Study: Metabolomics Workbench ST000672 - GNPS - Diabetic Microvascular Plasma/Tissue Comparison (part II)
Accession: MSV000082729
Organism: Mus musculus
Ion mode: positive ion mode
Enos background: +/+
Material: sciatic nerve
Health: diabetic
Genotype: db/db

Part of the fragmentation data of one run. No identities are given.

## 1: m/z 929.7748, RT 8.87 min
184.0739 78; 689.6462 48; 826.5728 30; 830.6635 46; 869.6125 174; 870.6987 76; 871.6990 999

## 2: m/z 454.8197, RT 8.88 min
162.9475 27; 163.0213 66; 317.1840 49; 319.1980 999; 320.2038 37; 321.2108 273; 405.3060 125; 407.3231 161; 454.8251 551

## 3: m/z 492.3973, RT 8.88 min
60.0831 31; 102.1289 999; 149.0228 84; 167.0465 77; 251.0516 70; 307.1121 205; 321.2172 53; 363.1680 110; 363.1874 56; 409.2367 80; 419.2344 269; 419.2610 88; 475.2921 467; 475.3163 43; 492.4040 571

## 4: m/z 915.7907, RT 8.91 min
597.4771 19; 598.4869 38; 599.5073 54; 600.5025 154; 601.5106 34; 602.5205 70; 615.4968 18; 616.5052 27; 618.5089 23; 689.6225 23; 690.6484 47; 691.6489 138; 814.6708 27; 857.6802 73; 870.6981 15; 879.7278 48; 880.7396 999; 898.7534 95

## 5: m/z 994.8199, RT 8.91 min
307.3029 14; 308.2933 272; 310.3119 65; 399.2627 9; 587.5371 71; 588.5490 56; 589.5460 190; 726.5297 9; 726.5582 13; 730.5583 13; 735.5529 13; 911.4907 14; 934.6368 77; 936.7502 15; 958.7413 10; 976.8293 108; 977.6895 15; 994.8131 999

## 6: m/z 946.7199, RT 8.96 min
184.0738 104; 845.6721 23; 845.7054 10; 858.6957 34; 859.6971 324; 911.7587 8; 943.7000 8; 946.7249 999

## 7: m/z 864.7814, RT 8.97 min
313.2733 48; 547.4697 281; 549.4854 456; 565.4818 53; 573.4858 337; 575.5011 869; 576.5070 77; 577.5123 155; 591.4962 178; 593.5062 77; 601.5242 55; 603.5253 63; 675.6290 72; 681.6345 54; 805.6189 53; 811.7103 50; 829.7244 999; 847.7368 388

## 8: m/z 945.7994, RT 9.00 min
184.0734 71; 844.6829 98; 858.6927 999; 872.7119 113; 873.7174 16; 887.7137 24; 894.6975 10; 910.7409 10; 910.7573 10; 928.7630 17

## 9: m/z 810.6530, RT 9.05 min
184.0728 73; 252.2692 29; 264.2695 118; 515.4121 42; 551.5109 69; 565.4866 29; 577.5295 49; 597.4788 45; 604.5366 30; 605.5470 61; 612.5994 73; 627.5532 52; 630.6204 227; 712.6151 44; 751.5334 31; 792.6708 467; 793.6168 55; 810.6632 999

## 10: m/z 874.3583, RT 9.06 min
125.0004 45; 184.0740 999; 185.0770 251; 186.0788 64; 689.6456 55; 870.9166 24; 871.9188 54

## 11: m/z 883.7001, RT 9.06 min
146.9816 10; 184.0733 129; 504.3435 14; 590.4579 13; 689.6340 24; 711.6240 92; 712.6298 15; 835.6175 147; 836.6241 15; 872.7106 999; 873.7137 183; 874.7091 14; 883.6987 210

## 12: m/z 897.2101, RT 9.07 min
184.0731 999; 691.6546 168; 711.6322 116; 712.6303 181; 713.6314 555; 737.6303 84; 835.6197 89; 836.6147 174; 836.6397 118; 837.6198 652; 838.6214 262; 862.6619 117; 872.7036 550; 873.7147 622; 894.6646 190; 894.6971 545; 895.6956 687; 897.2007 294
